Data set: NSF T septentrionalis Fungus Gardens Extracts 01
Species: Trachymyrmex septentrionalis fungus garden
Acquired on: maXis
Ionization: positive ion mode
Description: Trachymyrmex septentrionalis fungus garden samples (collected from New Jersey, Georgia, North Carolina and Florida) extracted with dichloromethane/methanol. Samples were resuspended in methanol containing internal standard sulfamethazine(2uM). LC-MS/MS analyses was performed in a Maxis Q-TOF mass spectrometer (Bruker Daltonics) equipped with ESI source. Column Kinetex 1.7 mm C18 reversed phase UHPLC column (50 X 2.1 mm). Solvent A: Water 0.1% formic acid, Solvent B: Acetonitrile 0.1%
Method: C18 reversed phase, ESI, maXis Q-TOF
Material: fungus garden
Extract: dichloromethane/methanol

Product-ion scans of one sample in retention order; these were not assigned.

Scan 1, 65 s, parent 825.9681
262.1512 9
308.7595 10
319.0743 11
321.9010 14
372.1365 11
378.2109 8
401.1304 11
440.2131 8
505.1073 8
511.5246 9
517.5868 11
562.0810 10
566.9661 9
567.2826 8
576.0395 9
623.0976 11
657.0798 8
665.2414 9
689.1301 11
822.0298 9
824.0287 9
825.9680 100

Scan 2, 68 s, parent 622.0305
216.0763 6
225.0837 6
241.0750 8
291.0838 9
291.9366 6
301.0102 9
309.6714 8
325.2469 7
339.2253 7
369.1528 8
395.1137 6
420.1525 8
425.0944 10
441.0042 6
455.9861 6
475.0291 8
505.1407 9
539.9987 6
558.0162 19
569.0807 6
585.1050 6
622.0288 100

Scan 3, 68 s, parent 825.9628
212.0315 22
335.0608 13
352.1667 16
437.9545 13
462.9586 17
513.0771 26
515.0258 16
542.2369 17
547.1172 14
549.0911 14
566.0522 14
566.1372 13
579.0906 13
585.0366 13
619.1294 16
630.5723 13
637.8992 13
641.2347 18
657.0294 18
735.2545 12
821.9938 16
825.9727 100

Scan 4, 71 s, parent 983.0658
225.0469 14
269.1304 16
327.1375 17
374.1897 16
393.1160 13
414.9695 13
419.1765 13
537.0601 15
553.0942 13
577.1320 13
598.0149 16
617.1461 13
623.0150 19
646.5617 15
658.4448 15
703.0497 17
837.0189 13
886.9575 14
893.0397 13
922.0104 100
923.0128 27
969.6218 14

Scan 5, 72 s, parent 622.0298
269.0292 6
278.9470 5
283.1524 6
286.1081 6
302.0212 7
312.0487 5
351.1082 6
376.1197 7
386.0618 7
393.9706 6
411.1219 6
417.1507 5
420.1976 7
434.1598 6
435.1521 6
455.9867 6
457.1723 5
494.1185 6
540.0185 18
541.0083 5
558.0215 8
622.0279 100

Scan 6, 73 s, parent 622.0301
164.9542 14
182.0832 11
186.0892 10
190.0469 11
201.0535 10
285.0411 10
305.1522 9
354.0127 11
380.1077 10
382.0930 11
394.1203 13
399.1799 12
400.0320 12
427.1613 10
455.9853 12
475.9950 10
494.0057 11
496.1241 14
532.1315 11
540.0055 29
568.0989 9
622.0311 100

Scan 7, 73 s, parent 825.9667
241.1100 19
306.1790 14
341.1255 12
359.0874 14
375.1616 17
391.0626 13
451.4973 15
465.2020 13
473.1341 13
481.0457 15
487.3297 20
490.9878 19
492.9816 14
515.9819 18
560.0596 18
570.0769 13
592.5391 19
605.9429 17
607.9910 14
620.0502 21
677.1863 16
825.9766 100

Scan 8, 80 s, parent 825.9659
234.0222 8
267.9637 8
285.0151 10
292.0506 8
301.0733 9
430.0563 8
445.9349 8
453.1964 10
459.0601 8
463.5085 8
468.4629 9
478.6814 12
518.6951 10
566.0229 7
576.5653 9
632.0842 10
696.9765 8
763.1951 13
787.1592 10
821.9929 13
823.0240 13
825.9633 100

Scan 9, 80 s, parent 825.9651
342.9097 10
387.0938 8
395.1411 8
405.0860 9
414.0836 7
451.1023 9
505.0651 7
562.0353 9
564.1962 7
578.0012 8
605.1979 9
605.9828 8
623.1168 8
625.1426 7
625.4567 8
636.0767 8
683.1315 7
693.9402 7
822.0099 8
823.0126 8
824.0371 8
825.9661 100

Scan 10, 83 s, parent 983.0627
172.0582 26
245.0733 14
265.0882 16
291.1139 17
351.0486 15
367.0149 18
525.0507 16
542.0022 18
544.1638 24
556.0725 14
589.5634 23
632.4871 18
648.0652 15
657.4492 18
665.0649 15
665.3333 17
699.5862 16
711.9749 22
745.6279 19
922.0094 100
924.0327 14
943.9937 18

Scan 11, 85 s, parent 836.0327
213.0753 15
271.1421 15
351.0999 18
362.1443 16
428.1385 21
465.9940 20
525.5325 25
550.0906 24
570.0806 13
584.5208 20
589.1103 13
591.2323 16
593.0163 14
618.5479 21
619.5495 28
623.5483 16
633.0897 13
644.0720 17
659.5549 21
684.0303 13
775.0258 18
807.9994 100

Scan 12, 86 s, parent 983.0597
356.1440 11
365.0995 16
425.0965 11
458.5580 13
462.1542 17
539.0000 17
566.1653 11
581.4023 22
583.1183 17
592.0395 14
592.5508 12
625.9712 18
650.0620 18
652.9517 11
675.9716 11
687.0917 15
726.9902 15
766.1054 12
781.1376 12
781.9987 14
922.0093 100
925.0087 13

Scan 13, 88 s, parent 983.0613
341.1513 10
457.5455 15
466.1174 12
531.5381 14
559.1096 12
561.9611 14
578.5510 11
590.4600 18
594.6500 16
616.4276 15
644.5807 17
680.0775 29
689.0714 11
690.0728 14
713.0960 12
781.5251 15
803.9852 13
903.1222 12
921.9859 100
922.0305 59
923.0190 36
924.0282 14

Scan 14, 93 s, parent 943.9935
253.1062 7
308.0007 12
337.0640 11
341.2484 11
345.0710 8
395.4814 8
426.1572 8
446.0323 11
468.1914 11
503.9927 10
507.9910 8
538.1068 11
551.1593 9
553.5190 11
561.0004 12
594.5524 9
613.6026 8
626.9439 9
631.0060 9
702.1073 8
835.1091 8
943.9976 100

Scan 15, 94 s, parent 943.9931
235.0959 11
289.1126 9
363.0979 9
396.9865 9
424.3802 16
442.4834 14
460.5578 13
476.0211 9
541.5918 9
557.0699 11
575.1324 9
578.9873 9
586.0373 8
607.1865 9
633.0418 11
644.0669 9
661.0175 10
691.9847 9
775.0031 8
901.9768 12
922.0320 10
943.9951 100

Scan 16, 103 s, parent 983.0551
289.1510 8
424.4780 8
432.1155 10
438.2171 11
490.0981 9
531.9893 12
611.0262 10
622.9957 8
630.5363 14
649.9441 9
679.2906 9
690.9163 9
722.1840 8
742.1506 8
744.5342 8
775.1124 11
804.5519 12
922.0066 100
922.9988 10
923.0407 13
924.0424 14
944.0229 9

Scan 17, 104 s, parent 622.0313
234.0688 11
326.8825 11
333.9768 15
337.1038 15
341.0113 8
343.0375 7
354.0173 10
361.0642 11
365.0759 15
393.9548 8
399.9826 12
426.0497 10
440.2163 8
441.0204 12
444.0334 11
451.0430 8
455.9987 8
489.0611 9
496.0633 8
503.9682 7
539.9952 15
622.0316 100

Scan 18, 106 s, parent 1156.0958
347.1092 14
406.1764 20
497.1699 14
531.1668 13
544.0308 15
545.5576 17
567.5848 12
608.1277 14
617.4221 14
726.4692 14
769.2521 11
771.9323 17
778.5395 15
789.5479 12
845.1249 13
909.2386 11
943.9905 100
944.9920 26
990.1630 11
1039.1366 12
1040.5383 14
1063.9752 12

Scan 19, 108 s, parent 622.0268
300.9343 9
315.0118 7
346.9047 6
347.0296 12
405.9321 13
409.1706 7
414.7524 8
415.0253 9
423.2132 8
425.1125 10
431.1312 12
435.9245 9
455.9902 10
475.9988 11
476.9729 7
493.0792 11
539.9919 14
543.0886 7
558.0070 22
566.1279 8
580.1471 10
622.0294 100

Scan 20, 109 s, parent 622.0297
252.9143 9
274.9282 10
276.1230 11
278.0262 9
291.1577 10
357.9834 11
358.2377 9
364.1476 11
372.0069 8
382.9158 14
408.1097 13
415.9650 10
418.8986 11
423.8917 16
460.1649 8
462.0287 12
478.0135 12
509.1858 8
540.0042 11
566.1903 8
570.0518 8
622.0273 100

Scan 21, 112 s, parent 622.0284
299.0352 9
315.1405 9
344.0335 7
355.0660 10
371.8715 7
390.0393 7
396.9912 11
397.0425 7
401.1094 8
406.0169 10
409.0158 7
457.9229 10
482.8124 7
492.1086 16
495.1453 7
517.0894 10
540.0062 17
558.0209 15
560.2619 7
564.0657 8
577.1898 7
622.0248 100

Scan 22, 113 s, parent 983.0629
303.0824 12
309.0887 12
359.0865 11
401.0488 15
418.0614 14
431.0237 12
439.0440 9
445.8895 9
446.1058 10
540.9423 14
669.5456 17
698.4930 14
731.0872 9
736.9679 11
763.8910 9
767.9628 13
770.0603 18
804.0655 9
922.0107 100
922.2745 10
922.9916 21
923.0386 20

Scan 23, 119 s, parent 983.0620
303.0883 7
338.9848 10
364.9976 7
424.4726 10
469.2198 9
581.4954 7
602.9289 7
610.0508 14
649.1543 9
661.0926 11
701.0980 7
712.4735 9
716.9410 7
717.4486 10
725.5818 8
752.0431 8
804.7191 7
922.0091 100
922.0882 8
923.0176 21
943.1223 7
944.0015 28

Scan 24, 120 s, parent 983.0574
238.0402 12
354.9981 11
356.0766 14
383.1151 12
411.9949 13
412.0596 13
429.0846 15
535.0445 11
555.1087 16
567.5502 22
623.2444 10
642.0689 14
643.1230 11
678.9579 19
695.2214 16
708.0197 14
759.1886 9
800.9370 10
830.9775 12
922.0081 100
923.0195 30
943.9897 54

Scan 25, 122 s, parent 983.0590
344.0894 14
359.1661 10
423.1348 10
469.0106 8
535.9965 10
555.9432 10
616.4344 15
641.8838 7
681.9677 8
695.8229 12
737.9150 7
738.0446 13
760.0914 6
770.0417 10
773.5734 13
838.0906 6
845.0947 8
850.5872 13
897.8972 10
922.0182 100
923.0225 15
944.0046 7

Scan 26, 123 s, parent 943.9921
327.0799 13
365.0649 9
402.1079 9
414.9596 9
424.9655 17
453.5561 11
495.1353 12
498.6037 13
608.0147 15
609.1948 9
613.0542 9
657.9905 10
672.4365 12
704.4078 10
720.0841 11
757.9988 13
759.5826 10
768.9294 13
841.4918 9
870.9554 10
902.0295 12
943.9904 100

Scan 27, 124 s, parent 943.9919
197.0736 13
350.1688 13
351.0743 11
384.8928 15
446.0874 15
480.4963 14
480.9743 17
482.8821 15
498.4973 25
507.0121 24
553.0764 11
558.2078 13
576.0790 14
581.1265 14
616.9731 14
699.7802 12
713.0580 14
716.3828 12
766.5492 25
882.8271 17
902.0059 11
943.9830 100

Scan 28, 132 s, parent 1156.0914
233.0784 14
234.1075 12
241.1355 13
337.1626 10
564.2509 12
590.9388 12
645.6140 11
653.8707 13
712.0937 11
714.9970 12
716.1130 12
809.0986 18
813.9609 13
824.6407 11
856.4009 11
864.1919 23
943.9874 100
944.9885 26
945.0334 21
945.1280 12
955.0043 12
965.4684 12

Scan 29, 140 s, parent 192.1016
170.8617 7
174.0944 39
192.0994 100

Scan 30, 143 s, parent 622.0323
248.1111 13
255.0340 11
281.0681 11
337.0469 9
348.0697 12
352.0234 11
356.1112 10
361.1898 9
365.9998 11
395.1336 15
411.1616 9
413.1131 9
457.1865 10
475.1305 13
475.9956 12
477.0324 11
503.4804 10
516.1630 15
543.1046 13
558.0161 15
612.1473 10
622.0320 100

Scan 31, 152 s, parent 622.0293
201.0856 16
220.0944 12
221.1488 12
233.0827 14
270.0984 15
273.0765 12
293.1311 13
310.0661 13
326.1386 13
343.1801 58
353.1399 17
354.9272 12
404.0840 20
411.9756 14
417.1936 12
430.0563 13
450.1045 12
540.0019 26
540.9825 12
545.5644 18
567.0569 17
622.0229 100

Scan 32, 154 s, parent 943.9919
236.0852 19
313.1017 21
323.1419 20
337.0616 23
421.1342 23
460.1151 19
473.0821 22
520.0837 16
524.9681 18
525.1320 26
527.0325 17
575.1648 17
591.8222 25
594.0966 22
598.6444 14
613.5897 19
613.9455 16
614.1593 18
638.2573 16
682.6249 15
746.1426 14
943.9890 100

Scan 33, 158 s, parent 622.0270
217.0843 13
229.0796 15
233.0910 16
255.1404 16
299.0097 14
331.1823 16
335.1004 13
337.1555 15
341.1562 17
343.1099 21
345.1574 18
346.1219 14
353.1022 14
360.0218 14
394.0712 17
409.1805 15
425.1244 15
477.9821 13
497.2323 13
534.0921 13
578.1691 16
622.0306 100

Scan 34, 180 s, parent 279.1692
172.0818 14
185.0949 11
188.1034 11
192.0663 11
197.0610 10
199.1121 17
200.0215 14
202.0468 9
203.0722 11
204.0291 12
204.0831 14
217.0790 15
219.0267 36
225.0517 9
230.1502 20
242.0399 12
247.9884 9
263.0172 100
263.0656 10
264.0204 10
271.0038 9
277.1126 9

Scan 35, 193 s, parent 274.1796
169.0730 7
178.0136 5
181.1219 10
183.0795 5
183.1013 8
187.1211 8
190.1727 9
192.1740 10
195.1092 8
201.1276 8
207.0981 11
212.0323 7
224.1411 8
229.1627 7
245.0907 8
253.0390 5
256.0971 9
257.0190 9
257.2385 7
259.0221 7
260.1275 7
274.1785 100

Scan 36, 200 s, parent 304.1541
179.0836 9
182.1117 8
183.1183 9
185.0964 11
188.1233 9
189.1340 9
198.0682 13
200.0358 10
209.0929 16
212.1435 100
213.1479 30
219.0737 9
220.1319 10
223.1441 10
244.1295 9
259.1855 11
276.1610 43
277.1797 9
283.1067 9
284.0772 9
286.1813 59
304.1518 71

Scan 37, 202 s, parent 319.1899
189.1663 67
205.1647 65
210.1226 66
213.1231 99
213.1626 64
223.0992 66
228.1067 60
230.0865 100
230.1389 57
235.1066 74
236.1234 67
241.1159 60
251.1133 86
267.1743 58
271.0390 60
276.0692 58
282.0780 72
283.1334 65
285.1529 61
300.2003 96
303.1925 62
317.1382 58

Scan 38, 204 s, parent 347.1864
181.0961 36
185.1326 33
187.1534 31
189.0392 43
195.1185 35
201.0673 32
215.0644 36
219.1066 41
220.1196 33
225.0742 39
226.0688 39
227.0776 39
228.0282 39
238.0508 43
255.1689 31
263.1281 100
264.1362 35
269.1456 33
286.1180 36
297.0079 41
329.1203 36
330.2042 36

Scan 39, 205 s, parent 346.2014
183.1138 11
196.0286 8
203.1047 11
216.0768 9
220.0928 7
222.1173 7
228.0150 12
231.0261 8
237.0697 9
239.1681 7
242.0864 7
251.1291 8
257.0876 7
263.1287 13
264.1372 8
274.1559 7
284.1411 8
286.1811 7
301.1735 10
313.1968 10
313.2172 8
346.1988 100

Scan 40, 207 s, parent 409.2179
203.0613 11
222.1611 9
226.0645 10
231.1098 13
253.0764 15
253.1222 10
263.1222 10
274.0985 13
277.1314 9
288.0851 9
331.1174 10
339.2232 18
348.1707 14
361.0977 10
365.0827 9
376.1393 15
389.2158 14
391.2071 22
395.1432 12
405.0395 9
407.1983 28
409.2194 100

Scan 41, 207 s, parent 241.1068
172.0989 29
183.1513 6
198.0649 100
199.0694 9
200.0800 6
200.0961 6
201.2055 6
205.0796 11
213.1590 3
216.0769 49
217.0002 7

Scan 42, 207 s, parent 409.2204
178.0141 10
194.0874 10
199.1493 14
223.1741 10
236.1302 10
239.1039 10
251.1058 11
264.0969 11
267.1410 11
270.1890 10
280.1342 11
285.1526 13
287.1563 10
301.1581 10
303.0860 11
304.0956 10
305.0958 13
310.2318 11
345.1979 11
347.2187 14
407.1999 17
409.2182 100

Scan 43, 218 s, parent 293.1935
184.1332 25
194.1210 30
203.1400 28
212.0952 35
216.1014 22
223.1444 46
227.1377 29
228.1403 22
230.1080 81
231.8252 33
232.0751 26
232.1362 21
234.0876 21
239.1183 24
248.1118 100
250.1185 28
253.1603 23
256.1184 23
257.1206 84
266.0787 28
273.1288 21
276.1537 25

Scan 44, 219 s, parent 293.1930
167.0903 24
179.1445 12
180.1294 14
187.0485 14
187.1133 13
193.1230 14
194.0822 13
198.1229 16
202.1043 12
212.0962 24
212.1233 12
217.0829 12
230.1056 100
245.1569 20
248.1145 47
251.0485 14
254.1214 13
257.0009 12
274.1535 13
275.1221 12
281.0770 16
291.1473 16

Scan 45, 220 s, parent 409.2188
177.1283 14
185.0639 15
189.0405 19
213.1310 14
221.1670 19
225.0547 14
227.1855 15
240.0774 18
245.0897 15
259.1396 22
263.1642 16
266.1024 14
267.1237 15
269.1601 20
274.1011 20
294.1433 19
302.1003 16
309.1743 17
369.1765 17
407.2000 32
407.2609 15
409.2155 100

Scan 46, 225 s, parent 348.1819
179.0343 14
185.0963 13
193.0823 14
227.1775 15
239.0041 15
239.1412 27
250.0866 16
255.1748 30
257.0819 17
257.1859 14
267.1354 100
275.1602 13
283.1738 13
287.1633 15
292.2415 12
294.1445 17
301.1175 16
313.1441 21
314.1422 21
322.1512 17
329.1888 34
330.2035 15

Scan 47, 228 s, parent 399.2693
173.0971 17
179.0745 18
185.1350 24
203.1554 24
205.1259 17
206.1209 18
237.0279 17
239.1130 20
240.1116 20
253.1663 17
257.1553 17
257.1884 17
267.1438 26
271.1306 17
279.0972 16
286.1133 18
289.1948 17
295.0045 18
303.1562 18
309.2283 17
319.1921 23
337.2688 100

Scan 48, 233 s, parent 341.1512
179.0483 16
183.1141 18
187.1517 18
193.0569 17
193.0938 16
194.0458 74
215.1089 27
219.1010 33
225.0394 18
227.1366 17
228.1298 16
233.0893 15
238.0705 18
248.0891 16
256.0915 18
267.0629 15
280.1010 21
282.1185 19
298.1032 34
307.1558 18
326.0739 16
341.1517 100

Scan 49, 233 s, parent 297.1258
163.0821 16
171.1111 10
175.1054 12
192.0657 22
193.0614 31
194.0707 12
197.1006 10
199.0313 10
208.0755 10
230.9420 10
233.0466 12
233.2136 11
237.0889 19
238.0816 10
261.0968 11
262.1616 20
265.0681 11
280.0959 35
281.1002 16
281.1885 12
284.1570 15
297.1227 100

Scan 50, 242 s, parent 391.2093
169.1009 10
172.0881 11
202.0673 10
209.1314 13
211.1448 12
215.1395 11
215.1709 10
216.0461 10
230.0721 10
241.0581 12
245.0607 11
253.0725 10
274.0442 9
279.1319 11
299.1939 11
301.2116 11
320.2112 10
327.1962 17
331.2160 10
372.2814 11
389.1988 23
391.2058 100

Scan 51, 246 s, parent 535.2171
187.0730 21
215.0696 17
227.1439 7
249.1300 7
257.0631 7
273.1501 6
279.1441 8
282.0180 7
293.2008 7
297.1491 55
298.1501 16
299.1612 18
315.1581 100
316.1568 14
343.1517 38
344.1660 13
365.2682 8
407.1898 8
427.2172 6
517.2822 7
533.2873 6
533.3270 6

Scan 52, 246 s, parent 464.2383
188.0656 14
188.1041 16
211.1431 22
215.1358 17
237.0221 18
244.1349 16
248.1290 14
249.1164 21
251.0948 16
264.1009 14
266.1353 23
271.1360 16
280.1349 17
323.1707 15
333.2179 47
353.1148 14
379.2221 100
390.2325 43
391.2266 27
422.1953 15
436.2437 52
464.2361 39

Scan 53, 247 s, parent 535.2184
188.0763 18
193.0886 19
232.0991 18
251.1441 28
277.1090 15
297.1495 100
299.1610 20
303.0616 18
315.1583 59
315.1929 19
316.1649 25
343.1541 56
344.1588 17
363.1894 16
370.0993 15
375.1489 20
379.2355 15
411.2975 15
472.2484 16
490.2670 15
499.2467 22
533.2687 16

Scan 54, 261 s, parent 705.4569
173.1282 11
193.0825 12
229.1574 15
253.1232 12
271.2108 19
289.2149 58
299.1979 51
307.2260 36
309.1310 12
313.1433 11
317.2120 15
335.2198 37
353.2343 24
355.0854 14
377.1593 13
390.1904 12
391.2073 13
393.2233 100
394.2233 35
415.1259 18
448.1465 13
702.3505 14

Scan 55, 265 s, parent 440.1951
177.1624 7
184.1197 8
193.1346 9
197.1293 11
203.1799 100
204.1835 10
211.1548 9
220.1476 7
221.1283 6
221.1903 62
222.1876 13
235.1383 7
239.2009 39
243.1818 7
296.2209 21
297.2161 7
307.1408 6
314.2297 24
315.2338 8
319.0999 7
423.1688 8
423.2900 7

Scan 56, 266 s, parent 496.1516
167.0686 15
171.1227 21
222.0107 14
229.1615 16
251.1832 17
292.1953 32
310.2091 38
313.1054 17
328.2178 21
336.1831 100
337.2017 15
339.1426 14
354.1909 84
362.2192 14
370.1957 34
380.1730 14
382.2751 16
416.1968 22
463.2346 16
467.2870 15
493.2765 14
494.2809 22

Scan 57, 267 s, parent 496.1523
174.0972 16
177.0890 18
218.0518 14
247.9745 24
299.2015 16
320.9889 15
324.1611 24
326.1962 25
327.1582 15
336.1860 100
337.1813 22
341.2408 15
354.2016 33
379.2226 16
398.1936 20
399.1882 20
416.1976 23
417.1608 15
436.1458 20
445.3134 22
476.3420 16
483.1609 17

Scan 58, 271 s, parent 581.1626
224.9893 13
246.0377 15
249.0811 19
261.0375 14
271.0630 100
272.0602 14
273.0763 54
274.0750 21
279.1155 11
300.1938 13
309.1105 23
321.1986 13
339.1877 14
384.0464 14
463.1425 13
471.1932 12
491.0679 15
500.7226 11
525.1222 13
563.2159 13
575.2261 12
579.3176 22

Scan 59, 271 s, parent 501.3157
213.1333 14
217.0898 32
225.1327 12
238.1654 13
240.1389 13
242.1221 13
254.0760 15
289.2174 13
300.1694 23
305.1893 19
321.6579 14
323.2491 12
345.1653 19
351.1962 12
397.2672 12
425.2787 16
449.2714 13
468.2841 12
483.3145 26
484.3090 14
485.2933 17
501.3204 100

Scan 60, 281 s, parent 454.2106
179.1434 16
187.1447 12
193.1958 11
200.1625 11
201.1988 10
208.2132 13
215.1924 12
217.1962 56
218.1994 28
235.1529 11
235.2033 100
235.2423 11
238.1502 11
249.1592 11
253.2178 65
254.2205 20
259.1669 11
268.2269 10
285.1253 11
309.2277 12
328.2498 37
341.2424 12
